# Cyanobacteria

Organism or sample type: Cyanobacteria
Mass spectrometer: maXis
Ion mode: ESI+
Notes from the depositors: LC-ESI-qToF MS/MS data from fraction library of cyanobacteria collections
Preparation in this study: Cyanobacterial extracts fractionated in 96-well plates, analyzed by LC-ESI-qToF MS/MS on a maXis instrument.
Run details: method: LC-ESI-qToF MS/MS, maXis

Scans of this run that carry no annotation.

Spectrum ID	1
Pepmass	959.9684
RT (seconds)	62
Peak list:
101.0111/2%
457.7577/2%
577.2134/2%
669.9787/2%
735.5690/2%
806.6505/2%
826.5388/2%
849.6542/2%
957.9757/9%
959.9653/100%

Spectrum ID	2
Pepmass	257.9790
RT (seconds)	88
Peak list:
134.9570/34%
135.8915/7%
135.9528/8%
136.8956/9%
178.9468/100%
179.9489/13%
180.9422/26%
181.0807/9%
189.0593/8%
196.9581/13%

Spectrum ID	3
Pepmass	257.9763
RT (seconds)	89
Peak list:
134.9547/29%
135.9624/10%
136.9189/10%
178.9459/100%
179.9521/13%
193.1947/9%
196.9558/18%
197.9806/10%
198.9831/9%
212.9658/11%

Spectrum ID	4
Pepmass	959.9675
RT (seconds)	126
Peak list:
297.9510/9%
450.8981/9%
450.9361/10%
551.4011/8%
761.6241/9%
798.2276/8%
808.9867/8%
940.9778/11%
957.9803/14%
959.9639/100%

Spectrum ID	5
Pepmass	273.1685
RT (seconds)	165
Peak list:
121.0663/15%
123.1169/7%
140.1044/8%
176.9919/12%
197.1149/9%
209.0313/7%
257.1223/10%
271.1115/9%
271.1422/16%
273.1686/100%

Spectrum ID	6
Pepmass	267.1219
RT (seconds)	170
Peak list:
113.9953/6%
145.0976/10%
191.1091/8%
209.0848/9%
243.1027/6%
245.0476/16%
248.1338/6%
265.1364/12%
265.1448/12%
267.1195/100%

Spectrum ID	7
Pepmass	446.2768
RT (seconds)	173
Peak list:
136.0620/59%
136.9771/13%
181.0540/16%
269.1194/16%
293.2035/22%
362.0341/12%
367.1773/21%
444.2557/13%
444.3463/12%
446.2749/100%

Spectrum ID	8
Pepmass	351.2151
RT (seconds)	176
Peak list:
155.1057/1%
233.1081/2%
274.1447/1%
297.8275/1%
317.1741/1%
331.1571/1%
333.1989/2%
335.2204/1%
349.1945/6%
351.2144/100%

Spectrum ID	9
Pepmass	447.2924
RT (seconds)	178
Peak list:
136.0612/36%
138.0695/8%
145.1024/10%
161.0939/9%
354.0842/8%
357.2032/8%
367.1794/12%
391.1933/8%
445.2472/12%
447.2906/100%

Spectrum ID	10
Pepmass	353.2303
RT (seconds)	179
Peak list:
109.1000/3%
115.0795/2%
117.0672/3%
151.0722/2%
154.1257/2%
249.1519/3%
317.2091/2%
335.2310/2%
351.2132/58%
353.2299/100%

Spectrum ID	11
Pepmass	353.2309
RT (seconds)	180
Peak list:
131.0813/1%
247.1722/1%
248.1400/1%
263.0906/1%
273.0549/1%
307.2048/1%
317.2097/1%
335.2141/1%
351.2141/10%
353.2297/100%

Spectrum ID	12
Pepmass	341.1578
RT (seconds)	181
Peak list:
103.0516/8%
109.0647/8%
123.1191/8%
187.0833/8%
230.0721/8%
279.1552/8%
286.0888/9%
324.1158/8%
325.1844/11%
341.1545/100%
